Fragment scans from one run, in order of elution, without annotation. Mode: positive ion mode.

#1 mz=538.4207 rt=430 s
86.0611 = 9 / 104.0745 = 100 / 105.0772 = 4 / 124.9711 = 16 / 184.0508 = 75 / 185.0540 = 5 / 538.4205 = 72

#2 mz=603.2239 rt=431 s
471.2115 = 4 / 472.2205 = 5 / 482.2072 = 5 / 483.2112 = 9 / 484.1919 = 4 / 497.1929 = 6 / 498.2001 = 57 / 499.2070 = 67 / 500.2127 = 24 / 501.2146 = 6 / 516.2144 = 4 / 520.2061 = 8 / 526.1952 = 10 / 527.2042 = 74 / 528.2080 = 28 / 529.1914 = 10 / 530.1855 = 4 / 543.2003 = 10 / 544.2050 = 14 / 545.2134 = 5 / 601.3933 = 4 / 603.2231 = 100

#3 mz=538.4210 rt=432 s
86.0611 = 8 / 104.0746 = 100 / 105.0774 = 6 / 124.9704 = 21 / 166.0385 = 4 / 184.0511 = 76 / 185.0551 = 7 / 538.4202 = 63

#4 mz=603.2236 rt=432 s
145.0739 = 7 / 482.2079 = 5 / 483.2183 = 8 / 484.2091 = 5 / 488.2176 = 5 / 498.2015 = 54 / 499.2079 = 68 / 500.2125 = 34 / 501.2191 = 11 / 516.2105 = 6 / 520.2087 = 6 / 525.1885 = 9 / 526.1981 = 13 / 527.2041 = 87 / 528.2099 = 31 / 529.2088 = 16 / 530.2167 = 6 / 543.2037 = 15 / 544.2056 = 15 / 545.2117 = 6 / 601.3881 = 10 / 603.2230 = 100

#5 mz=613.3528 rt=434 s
121.0715 = 29 / 143.0583 = 19 / 145.0739 = 18 / 149.0332 = 20 / 149.0697 = 21 / 157.0751 = 25 / 171.0929 = 27 / 181.0787 = 18 / 196.1032 = 18 / 197.1109 = 21 / 209.1112 = 20 / 211.1277 = 48 / 213.1434 = 17 / 221.1120 = 17 / 223.1283 = 17 / 225.1445 = 30 / 237.1460 = 21 / 263.1267 = 17 / 319.1935 = 30 / 553.3294 = 100 / 554.3342 = 41 / 611.4097 = 20

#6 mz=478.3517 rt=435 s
104.0755 = 7 / 109.0690 = 6 / 111.0844 = 5 / 123.0849 = 5 / 137.0284 = 4 / 137.1057 = 6 / 148.0153 = 6 / 149.0726 = 7 / 161.1078 = 6 / 165.0652 = 24 / 177.0704 = 7 / 184.0412 = 100 / 185.0442 = 5 / 187.1249 = 4 / 194.0866 = 4 / 239.1265 = 4 / 354.3195 = 9 / 355.3280 = 5 / 361.1924 = 4 / 463.2483 = 4 / 475.3037 = 5 / 475.3840 = 5

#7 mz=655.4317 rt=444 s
84.9918 = 4 / 267.1089 = 8 / 323.1754 = 7 / 325.2029 = 24 / 326.2059 = 6 / 337.1660 = 51 / 338.1706 = 54 / 339.1816 = 67 / 339.2434 = 5 / 340.1867 = 14 / 341.1984 = 14 / 353.1986 = 100 / 354.2031 = 24 / 355.1778 = 29 / 355.2123 = 12 / 356.1831 = 9 / 357.1909 = 11 / 371.1766 = 5 / 652.3748 = 8 / 652.5504 = 9 / 653.3787 = 22 / 655.4296 = 75

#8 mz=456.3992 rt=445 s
84.9930 = 62 / 85.9968 = 2 / 95.0506 = 2 / 144.0748 = 10 / 295.2864 = 3 / 397.3229 = 18 / 398.3289 = 4 / 456.3996 = 100

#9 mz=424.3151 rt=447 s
109.0178 = 1 / 136.0453 = 7 / 137.0507 = 1 / 150.0628 = 4 / 178.0970 = 2 / 206.1313 = 2 / 220.1480 = 3 / 248.1809 = 1 / 276.2144 = 1 / 290.2313 = 1 / 318.2626 = 1 / 346.2972 = 1 / 360.3138 = 14 / 361.3184 = 3 / 409.2910 = 3 / 410.2918 = 1 / 422.3014 = 1 / 424.3150 = 100

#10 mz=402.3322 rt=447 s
108.0158 = 11 / 320.3200 = 2 / 338.3309 = 100 / 339.3342 = 22 / 340.3376 = 3

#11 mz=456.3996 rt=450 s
84.9930 = 76 / 85.9951 = 4 / 97.0676 = 2 / 144.0743 = 13 / 295.2870 = 3 / 397.3240 = 16 / 398.3249 = 5 / 456.3993 = 100

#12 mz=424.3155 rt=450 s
107.0515 = 1 / 109.0161 = 1 / 135.0906 = 1 / 136.0455 = 7 / 137.0521 = 1 / 150.0630 = 5 / 171.0379 = 1 / 178.0977 = 2 / 206.1308 = 2 / 220.1482 = 3 / 248.1810 = 1 / 276.2160 = 1 / 290.2318 = 1 / 318.2672 = 1 / 346.3012 = 2 / 360.3137 = 14 / 361.3160 = 4 / 362.3248 = 1 / 409.2910 = 4 / 422.3017 = 1 / 424.3151 = 100

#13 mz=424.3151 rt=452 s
108.0088 = 1 / 109.0166 = 1 / 109.0710 = 1 / 136.0441 = 5 / 137.0490 = 1 / 150.0623 = 5 / 151.0667 = 1 / 178.0979 = 3 / 206.1320 = 2 / 207.1356 = 1 / 210.1411 = 1 / 220.1491 = 3 / 221.1509 = 1 / 248.1835 = 1 / 290.2300 = 1 / 346.2967 = 2 / 360.3146 = 15 / 361.3193 = 2 / 401.2923 = 1 / 409.2943 = 2 / 422.2962 = 1 / 424.3158 = 100

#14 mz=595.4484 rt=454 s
172.0773 = 10 / 181.0827 = 2 / 306.1971 = 3 / 309.2063 = 100 / 310.2094 = 20 / 311.2181 = 5 / 593.2736 = 4

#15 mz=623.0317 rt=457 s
289.9295 = 5 / 290.9147 = 4 / 331.9420 = 9 / 351.9497 = 7 / 353.9453 = 5 / 393.9631 = 20 / 413.9695 = 14 / 415.9666 = 13 / 455.9821 = 17 / 457.9784 = 6 / 475.9901 = 18 / 477.9853 = 30 / 478.9852 = 4 / 540.0035 = 91 / 541.0071 = 9 / 558.0151 = 28 / 621.3920 = 4 / 623.0317 = 100

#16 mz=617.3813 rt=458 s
104.9989 = 6 / 175.0855 = 23 / 191.0456 = 20 / 203.0466 = 6 / 205.0626 = 6 / 257.1354 = 20 / 285.1310 = 18 / 300.1561 = 49 / 301.1625 = 20 / 317.1597 = 17 / 339.1819 = 100 / 340.1866 = 25 / 341.1956 = 9 / 357.1919 = 20 / 393.9614 = 8 / 413.9710 = 7 / 455.9824 = 6 / 475.9897 = 7 / 477.9839 = 14 / 540.0030 = 36 / 558.0151 = 12 / 617.3810 = 10

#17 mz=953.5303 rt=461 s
184.0505 = 1 / 347.0839 = 1 / 405.1284 = 1 / 489.2445 = 1 / 639.4071 = 1 / 651.2999 = 10 / 652.3060 = 3 / 653.3047 = 1 / 705.3474 = 3 / 706.3519 = 2 / 791.4755 = 2 / 792.4720 = 1 / 953.5306 = 100

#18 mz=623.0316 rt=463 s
289.9291 = 5 / 331.9431 = 8 / 351.9511 = 6 / 353.9455 = 4 / 393.9623 = 15 / 413.9688 = 9 / 415.9666 = 10 / 455.9835 = 14 / 457.9783 = 5 / 475.9877 = 18 / 477.9850 = 28 / 540.0040 = 83 / 541.0056 = 9 / 558.0147 = 26 / 559.0145 = 3 / 623.0321 = 100

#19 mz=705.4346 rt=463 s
153.0262 = 67 / 165.0287 = 21 / 208.0508 = 43 / 279.1054 = 46 / 291.1066 = 26 / 339.1826 = 24 / 341.1975 = 100 / 342.2012 = 27 / 355.1765 = 29 / 355.2137 = 18 / 357.1949 = 18 / 369.1949 = 26 / 370.2010 = 28 / 371.1725 = 22 / 371.2089 = 34 / 373.1902 = 72 / 387.2049 = 33 / 388.2119 = 53 / 389.2211 = 51 / 702.4860 = 17 / 703.4207 = 65 / 705.4330 = 46

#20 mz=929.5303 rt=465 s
184.0502 = 1 / 337.1673 = 1 / 347.0889 = 1 / 566.5488 = 1 / 653.3143 = 7 / 654.3203 = 2 / 655.3269 = 1 / 679.3306 = 4 / 680.3356 = 1 / 681.3424 = 1 / 767.4766 = 1 / 929.5294 = 100

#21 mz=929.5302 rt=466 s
184.0507 = 1 / 337.1679 = 3 / 338.1726 = 1 / 491.2523 = 1 / 517.2706 = 1 / 566.5458 = 1 / 651.3640 = 1 / 653.3162 = 8 / 654.3170 = 2 / 679.3337 = 5 / 680.3358 = 2 / 767.4766 = 2 / 768.4775 = 1 / 926.7132 = 1 / 929.5300 = 100

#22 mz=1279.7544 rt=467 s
337.1667 = 100 / 338.1696 = 20 / 339.1742 = 3 / 341.1999 = 2 / 355.1791 = 8 / 356.1806 = 2 / 651.3661 = 56 / 652.3709 = 22 / 653.3760 = 7 / 655.3954 = 5 / 657.4174 = 4

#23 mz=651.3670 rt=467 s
84.9932 = 3 / 121.0712 = 2 / 301.2044 = 2 / 309.2656 = 3 / 337.1666 = 100 / 338.1697 = 26 / 339.1801 = 6 / 339.2415 = 3 / 355.1779 = 13 / 523.5245 = 6 / 649.4097 = 2 / 651.3669 = 4

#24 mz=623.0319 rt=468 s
289.9276 = 5 / 331.9428 = 10 / 351.9500 = 5 / 393.9635 = 16 / 413.9710 = 10 / 415.9658 = 9 / 455.9814 = 15 / 457.9754 = 5 / 475.9890 = 16 / 477.9840 = 31 / 540.0034 = 81 / 541.0063 = 9 / 558.0153 = 26 / 559.0176 = 4 / 623.0317 = 100

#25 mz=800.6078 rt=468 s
86.0608 = 1 / 104.0744 = 18 / 105.0785 = 1 / 132.0735 = 6 / 133.0725 = 1 / 178.0852 = 1 / 184.0506 = 16 / 185.0555 = 2 / 186.0573 = 1 / 361.2653 = 2 / 362.2704 = 1 / 472.3592 = 1 / 490.3701 = 1 / 544.3632 = 1 / 797.5328 = 1 / 797.6365 = 1 / 798.5179 = 1 / 798.5748 = 1 / 798.6101 = 1 / 798.6468 = 1 / 800.6078 = 100

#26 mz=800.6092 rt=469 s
86.0616 = 1 / 104.0746 = 17 / 105.0791 = 1 / 132.0733 = 7 / 133.0766 = 1 / 178.0840 = 1 / 184.0505 = 16 / 185.0536 = 1 / 361.2607 = 1 / 472.3654 = 1 / 544.3594 = 1 / 797.6176 = 1 / 798.5834 = 1 / 798.6339 = 1 / 800.6083 = 100

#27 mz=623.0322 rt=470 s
289.9296 = 4 / 331.9431 = 9 / 333.9393 = 4 / 351.9491 = 5 / 353.9471 = 4 / 393.9618 = 16 / 413.9708 = 11 / 415.9645 = 11 / 455.9810 = 14 / 457.9774 = 5 / 475.9882 = 15 / 477.9846 = 30 / 540.0037 = 79 / 541.0053 = 8 / 558.0148 = 22 / 623.0318 = 100

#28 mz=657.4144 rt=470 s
84.9929 = 18 / 174.0793 = 8 / 257.1350 = 12 / 311.1491 = 43 / 312.1526 = 10 / 323.1877 = 10 / 325.1644 = 18 / 339.1830 = 41 / 339.2426 = 13 / 340.1892 = 46 / 340.2456 = 8 / 341.1971 = 98 / 342.1991 = 20 / 343.2099 = 9 / 353.2018 = 13 / 355.1767 = 33 / 356.1814 = 8 / 357.1933 = 21 / 654.5668 = 100 / 655.4002 = 41 / 655.5707 = 51 / 657.4121 = 58

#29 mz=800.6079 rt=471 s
86.0610 = 1 / 104.0748 = 16 / 105.0780 = 1 / 132.0727 = 8 / 133.0772 = 1 / 178.0828 = 2 / 184.0504 = 14 / 185.0546 = 2 / 186.0552 = 1 / 203.1560 = 1 / 361.2643 = 2 / 472.3586 = 1 / 490.3731 = 1 / 544.3600 = 1 / 797.5596 = 1 / 797.6234 = 1 / 798.6208 = 1 / 800.6076 = 100

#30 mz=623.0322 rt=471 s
289.9315 = 4 / 331.9424 = 8 / 351.9513 = 5 / 353.9458 = 4 / 393.9636 = 15 / 413.9679 = 9 / 415.9666 = 10 / 455.9815 = 15 / 457.9784 = 5 / 475.9890 = 15 / 477.9851 = 27 / 540.0035 = 77 / 541.0062 = 9 / 558.0137 = 25 / 621.3922 = 5 / 623.0323 = 100

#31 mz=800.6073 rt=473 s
104.0744 = 14 / 105.0784 = 1 / 132.0729 = 7 / 133.0744 = 1 / 178.0840 = 2 / 184.0511 = 13 / 185.0549 = 1 / 361.2644 = 2 / 472.3557 = 1 / 544.3614 = 1 / 797.5187 = 1 / 797.6313 = 1 / 798.6169 = 1 / 800.6075 = 100

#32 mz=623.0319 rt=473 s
289.9277 = 5 / 290.9135 = 4 / 331.9412 = 8 / 351.9498 = 7 / 393.9618 = 19 / 413.9707 = 11 / 415.9651 = 10 / 455.9813 = 17 / 457.9753 = 5 / 475.9884 = 18 / 477.9838 = 31 / 478.9824 = 5 / 540.0033 = 91 / 541.0070 = 10 / 558.0145 = 28 / 621.3891 = 5 / 623.0312 = 100

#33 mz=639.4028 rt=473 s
107.0522 = 5 / 133.0743 = 5 / 145.0737 = 4 / 161.0702 = 4 / 262.2376 = 8 / 323.1868 = 21 / 324.1921 = 14 / 325.2023 = 100 / 326.2057 = 22 / 337.1674 = 7 / 338.1751 = 7 / 339.1786 = 14 / 340.1864 = 5 / 341.1994 = 4 / 353.1620 = 8 / 355.1783 = 7 / 357.1917 = 7 / 500.4804 = 11 / 518.4885 = 7 / 623.4090 = 5 / 637.3895 = 13 / 639.4032 = 57

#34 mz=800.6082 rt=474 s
104.0742 = 16 / 105.0790 = 1 / 132.0730 = 5 / 133.0764 = 1 / 149.0688 = 1 / 178.0838 = 2 / 184.0508 = 11 / 185.0533 = 2 / 361.2627 = 1 / 440.3128 = 1 / 472.3591 = 1 / 544.3616 = 1 / 797.6298 = 1 / 798.4880 = 1 / 798.5834 = 1 / 798.6279 = 1 / 800.6080 = 100

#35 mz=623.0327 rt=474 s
289.9286 = 6 / 331.9433 = 9 / 333.9366 = 4 / 351.9490 = 7 / 393.9617 = 19 / 413.9699 = 11 / 415.9654 = 11 / 455.9826 = 15 / 457.9770 = 7 / 475.9881 = 19 / 477.9846 = 30 / 478.9851 = 4 / 540.0038 = 86 / 541.0083 = 9 / 558.0153 = 28 / 623.0321 = 100

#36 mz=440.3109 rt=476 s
104.0770 = 4 / 107.0506 = 3 / 114.0707 = 3 / 121.0373 = 3 / 123.0497 = 3 / 125.0277 = 3 / 145.0777 = 3 / 176.9465 = 3 / 341.2429 = 5 / 359.2381 = 4 / 376.3167 = 3 / 381.2018 = 3 / 437.3188 = 6 / 438.3016 = 10 / 438.3834 = 3 / 440.3122 = 100

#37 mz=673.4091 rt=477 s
188.0603 = 8 / 193.0992 = 10 / 213.0683 = 40 / 231.0814 = 7 / 255.1185 = 18 / 262.2390 = 7 / 311.1495 = 8 / 339.1487 = 9 / 339.1814 = 35 / 340.1891 = 100 / 341.1963 = 52 / 342.1972 = 8 / 354.1727 = 7 / 355.1778 = 25 / 355.2131 = 10 / 356.1857 = 56 / 357.1931 = 39 / 358.1968 = 9 / 371.1717 = 17 / 528.5135 = 8 / 671.4264 = 35 / 673.4085 = 75

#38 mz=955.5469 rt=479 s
517.2751 = 1 / 653.3143 = 3 / 654.3212 = 1 / 679.3293 = 7 / 680.3383 = 3 / 705.3480 = 1 / 793.4934 = 1 / 955.5464 = 100

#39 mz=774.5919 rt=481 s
104.0744 = 19 / 132.0727 = 8 / 133.0738 = 3 / 135.0882 = 7 / 145.0754 = 3 / 147.0890 = 3 / 161.1068 = 3 / 173.1085 = 3 / 178.0860 = 3 / 184.0511 = 38 / 185.0534 = 6 / 186.0561 = 3 / 201.1420 = 3 / 215.1611 = 3 / 267.1935 = 3 / 285.2067 = 5 / 307.2141 = 27 / 308.2171 = 5 / 359.2473 = 5 / 428.3678 = 2 / 771.6100 = 3 / 774.5909 = 100

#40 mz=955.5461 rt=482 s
145.0744 = 1 / 184.0495 = 1 / 267.1937 = 1 / 331.2183 = 2 / 347.0899 = 1 / 359.2481 = 1 / 390.0247 = 1 / 491.2567 = 1 / 518.4923 = 1 / 641.4159 = 1 / 653.3162 = 9 / 654.3193 = 3 / 655.3264 = 1 / 679.3331 = 2 / 705.3501 = 3 / 706.3532 = 1 / 793.4850 = 2 / 794.4985 = 1 / 952.6858 = 1 / 953.5688 = 1 / 953.6132 = 1 / 955.5473 = 100

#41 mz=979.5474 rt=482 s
405.1337 = 1 / 515.2591 = 1 / 543.2964 = 1 / 677.3201 = 7 / 678.3256 = 2 / 705.3459 = 5 / 706.3531 = 2 / 817.4890 = 2 / 818.5019 = 1 / 977.6326 = 1 / 979.5458 = 100

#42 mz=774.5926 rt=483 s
86.0629 = 2 / 104.0745 = 16 / 119.0560 = 1 / 124.9701 = 1 / 132.0725 = 7 / 133.0727 = 2 / 135.0887 = 1 / 161.1072 = 1 / 178.0867 = 2 / 184.0507 = 36 / 185.0540 = 5 / 185.1092 = 1 / 186.0552 = 3 / 307.2152 = 3 / 359.2486 = 1 / 428.3641 = 3 / 472.3600 = 1 / 719.4355 = 1 / 731.4966 = 3 / 771.6030 = 2 / 772.6174 = 2 / 774.5906 = 100

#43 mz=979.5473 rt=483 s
147.0927 = 1 / 184.0512 = 1 / 267.1927 = 1 / 315.1864 = 1 / 341.1978 = 1 / 343.2155 = 1 / 347.0836 = 1 / 355.1719 = 1 / 357.1962 = 1 / 359.2505 = 1 / 379.1630 = 1 / 405.1274 = 1 / 515.2549 = 1 / 675.4072 = 1 / 677.3197 = 7 / 678.3167 = 2 / 679.3188 = 1 / 705.3486 = 4 / 706.3539 = 2 / 817.4867 = 2 / 977.6173 = 2 / 979.5464 = 100

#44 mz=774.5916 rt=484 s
86.0601 = 1 / 104.0746 = 23 / 105.0820 = 1 / 119.0554 = 1 / 124.9700 = 1 / 132.0740 = 10 / 133.0742 = 1 / 163.9859 = 2 / 184.0509 = 46 / 185.0535 = 6 / 186.0570 = 4 / 307.2142 = 3 / 387.2079 = 1 / 428.3665 = 2 / 472.3586 = 1 / 518.3436 = 1 / 731.5052 = 2 / 732.5022 = 1 / 771.5031 = 1 / 771.6046 = 3 / 772.5722 = 1 / 774.5905 = 100

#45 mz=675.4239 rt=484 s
311.1862 = 13 / 327.1822 = 14 / 327.2159 = 25 / 339.1830 = 57 / 340.1856 = 15 / 341.1989 = 100 / 342.2008 = 19 / 343.1788 = 28 / 343.2125 = 46 / 355.1790 = 45 / 356.1861 = 72 / 357.1937 = 59 / 358.1973 = 15 / 359.2130 = 22 / 371.1726 = 39 / 373.1879 = 22 / 389.1819 = 15 / 507.2689 = 13 / 529.5198 = 16 / 672.4302 = 47 / 673.4180 = 73 / 675.4271 = 64

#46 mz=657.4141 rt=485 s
84.9934 = 21 / 327.1823 = 5 / 338.1751 = 6 / 339.1829 = 37 / 339.2423 = 12 / 340.1888 = 15 / 340.2459 = 7 / 341.1982 = 36 / 342.2028 = 10 / 343.2137 = 5 / 353.1985 = 11 / 354.2050 = 6 / 355.1765 = 28 / 356.1837 = 8 / 357.1934 = 17 / 358.1959 = 5 / 371.1745 = 5 / 654.4229 = 5 / 654.5670 = 100 / 655.4000 = 23 / 655.5718 = 47 / 657.4136 = 39

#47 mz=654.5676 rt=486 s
84.9932 = 15 / 144.0735 = 3 / 237.2027 = 3 / 257.2285 = 4 / 325.1998 = 4 / 337.1682 = 7 / 338.1745 = 6 / 339.1822 = 26 / 339.2420 = 13 / 340.1885 = 8 / 341.1972 = 32 / 342.2031 = 6 / 353.1981 = 19 / 354.2022 = 4 / 355.1783 = 20 / 356.1831 = 4 / 357.1960 = 10 / 367.1787 = 3 / 371.1786 = 3 / 398.3194 = 3 / 652.5490 = 4 / 654.5682 = 100

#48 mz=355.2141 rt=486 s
95.0503 = 3 / 109.0698 = 4 / 117.0393 = 3 / 118.0454 = 3 / 119.0536 = 3 / 135.0537 = 4 / 151.0853 = 3 / 163.0478 = 5 / 197.1135 = 4 / 209.1114 = 4 / 230.1180 = 4 / 262.0732 = 3 / 355.2147 = 100

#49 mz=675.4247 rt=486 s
311.1838 = 38 / 317.1596 = 19 / 327.1801 = 22 / 327.2166 = 21 / 339.1813 = 49 / 340.1862 = 22 / 341.1981 = 68 / 343.1768 = 27 / 343.2122 = 57 / 355.1786 = 64 / 355.2133 = 15 / 356.1846 = 41 / 357.1935 = 62 / 359.2110 = 21 / 371.1743 = 56 / 372.1769 = 18 / 373.1896 = 18 / 529.5161 = 19 / 547.5258 = 23 / 672.4306 = 59 / 673.4182 = 100 / 675.4293 = 78

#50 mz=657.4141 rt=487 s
84.9929 = 17 / 310.1781 = 7 / 311.1855 = 4 / 325.2013 = 5 / 338.1713 = 5 / 339.1815 = 23 / 339.2404 = 12 / 340.1897 = 10 / 341.1981 = 69 / 342.2018 = 14 / 343.2121 = 5 / 353.1985 = 17 / 354.2009 = 7 / 355.1787 = 29 / 356.1824 = 8 / 357.1925 = 13 / 371.1732 = 6 / 373.1905 = 6 / 654.5684 = 100 / 655.4031 = 24 / 655.5717 = 45 / 657.4155 = 47

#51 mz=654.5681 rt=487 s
84.9931 = 15 / 121.0718 = 4 / 144.0749 = 3 / 175.0874 = 4 / 239.2198 = 3 / 310.1776 = 5 / 323.1852 = 3 / 325.2014 = 3 / 337.1657 = 7 / 338.1732 = 7 / 339.1820 = 21 / 339.2432 = 17 / 340.1879 = 6 / 340.2444 = 4 / 341.1984 = 28 / 353.1983 = 21 / 354.2009 = 6 / 355.1776 = 19 / 356.1832 = 3 / 357.1925 = 6 / 371.1743 = 4 / 654.5676 = 100

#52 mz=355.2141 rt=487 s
81.0308 = 4 / 107.0530 = 3 / 129.0396 = 6 / 131.0563 = 4 / 173.1117 = 5 / 230.1201 = 3 / 355.2146 = 100

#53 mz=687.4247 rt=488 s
203.0840 = 9 / 283.1523 = 41 / 287.1479 = 13 / 311.1854 = 16 / 327.1816 = 12 / 339.1836 = 21 / 340.1832 = 10 / 341.1635 = 25 / 341.1974 = 96 / 342.2028 = 33 / 353.1982 = 12 / 355.1789 = 45 / 356.1821 = 13 / 357.1940 = 15 / 369.1584 = 9 / 369.1946 = 48 / 370.2010 = 100 / 371.2088 = 82 / 372.2134 = 15 / 387.2045 = 14 / 685.4095 = 28 / 687.4244 = 28

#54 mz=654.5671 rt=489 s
84.9931 = 13 / 121.0719 = 3 / 135.0888 = 4 / 144.0743 = 3 / 237.2036 = 4 / 257.2308 = 3 / 310.1768 = 4 / 337.1674 = 3 / 338.1724 = 3 / 339.1812 = 18 / 339.2427 = 13 / 340.1888 = 7 / 340.2455 = 4 / 341.1990 = 12 / 353.1629 = 3 / 353.1986 = 10 / 354.2054 = 3 / 355.1781 = 12 / 356.1822 = 3 / 357.1934 = 8 / 371.1726 = 4 / 654.5673 = 100

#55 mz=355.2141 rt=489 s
79.0169 = 3 / 105.0369 = 7 / 145.0704 = 3 / 148.0586 = 3 / 173.1092 = 3 / 187.1253 = 3 / 310.3365 = 3 / 355.2145 = 100

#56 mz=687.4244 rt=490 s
189.0687 = 6 / 203.0843 = 6 / 232.0889 = 7 / 275.1100 = 12 / 283.1526 = 23 / 287.1475 = 10 / 311.1859 = 11 / 327.1813 = 33 / 328.1842 = 8 / 339.1821 = 19 / 340.1886 = 8 / 341.1982 = 100 / 342.2038 = 27 / 353.1987 = 7 / 355.1791 = 20 / 357.1920 = 7 / 369.1945 = 18 / 370.2010 = 91 / 371.2076 = 52 / 372.2111 = 11 / 387.2072 = 15 / 685.4067 = 13

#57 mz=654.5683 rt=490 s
84.9926 = 12 / 144.0754 = 3 / 237.2049 = 4 / 257.2325 = 3 / 310.1774 = 4 / 323.1859 = 2 / 338.1721 = 2 / 339.1822 = 27 / 339.2435 = 13 / 340.1872 = 4 / 340.2464 = 4 / 341.1975 = 8 / 342.2039 = 2 / 353.1980 = 4 / 355.1766 = 12 / 356.1827 = 3 / 357.1957 = 7 / 367.1779 = 10 / 369.1947 = 5 / 371.1724 = 4 / 371.2099 = 3 / 654.5688 = 100

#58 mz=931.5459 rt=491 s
104.0732 = 2 / 184.0508 = 7 / 300.2760 = 2 / 339.1829 = 2 / 359.2140 = 1 / 368.0370 = 2 / 489.2455 = 2 / 517.2704 = 1 / 566.5488 = 8 / 567.5515 = 3 / 613.4274 = 2 / 655.3290 = 3 / 679.3325 = 9 / 680.3266 = 4 / 766.4617 = 4 / 769.4885 = 2 / 927.7227 = 3 / 928.5774 = 1 / 928.7104 = 3 / 929.6376 = 2 / 929.7250 = 2 / 931.5463 = 100

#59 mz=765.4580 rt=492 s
184.0506 = 100 / 185.0537 = 4 / 428.3666 = 4 / 489.2413 = 3 / 517.2755 = 3 / 765.4586 = 22

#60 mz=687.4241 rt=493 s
175.0510 = 5 / 219.0800 = 6 / 275.1101 = 10 / 283.1520 = 16 / 287.1486 = 10 / 311.1841 = 8 / 327.1816 = 36 / 328.1833 = 8 / 339.1817 = 10 / 340.1886 = 8 / 341.1974 = 100 / 342.2024 = 27 / 353.1982 = 6 / 355.1773 = 21 / 356.1810 = 6 / 369.1938 = 19 / 370.2021 = 78 / 371.2077 = 40 / 372.2117 = 9 / 387.2050 = 6 / 685.4091 = 28 / 687.4143 = 10

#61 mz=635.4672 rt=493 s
93.0363 = 30 / 119.0560 = 29 / 121.0717 = 25 / 131.0560 = 27 / 133.0720 = 39 / 145.0740 = 35 / 147.0898 = 33 / 157.0751 = 26 / 159.0923 = 35 / 161.1082 = 62 / 171.0925 = 26 / 173.1087 = 28 / 175.1235 = 27 / 185.1106 = 32 / 187.1249 = 28 / 197.1107 = 29 / 199.1270 = 32 / 267.1957 = 27 / 285.2079 = 35 / 333.2326 = 100 / 359.2472 = 30 / 635.4676 = 86

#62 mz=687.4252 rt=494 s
175.0496 = 6 / 219.0791 = 7 / 275.1113 = 11 / 283.1535 = 15 / 287.1475 = 7 / 311.1852 = 12 / 327.1815 = 28 / 328.1856 = 8 / 339.1804 = 9 / 340.1888 = 9 / 341.1976 = 100 / 342.2016 = 25 / 353.1983 = 20 / 355.1776 = 51 / 356.1830 = 13 / 357.1936 = 6 / 369.1934 = 26 / 370.2012 = 73 / 371.2078 = 40 / 372.2124 = 9 / 685.4091 = 79 / 687.4184 = 20

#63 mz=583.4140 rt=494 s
107.0530 = 51 / 119.0559 = 61 / 121.0716 = 46 / 133.0731 = 61 / 143.0572 = 55 / 145.0738 = 100 / 147.0890 = 44 / 157.0742 = 100 / 159.0924 = 59 / 171.0932 = 66 / 173.1081 = 92 / 183.0939 = 60 / 185.1107 = 46 / 195.0961 = 48 / 197.1127 = 50 / 199.1261 = 52 / 209.1106 = 67 / 211.1268 = 44 / 221.1140 = 60 / 223.1283 = 58 / 235.1296 = 49 / 263.1625 = 43

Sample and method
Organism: Sarcophyton glaucum
MS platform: maXis
Latitude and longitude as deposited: 7.70 N, 134.56 E
Method: C18 reverse phase, ESI positive, maXis
Extract: dichloromethane-methanol (1:1)
Material: soft coral crude extract
Strain: S. glaucum clade D
Project: Sarcophyton coral samples from Palau
Tags: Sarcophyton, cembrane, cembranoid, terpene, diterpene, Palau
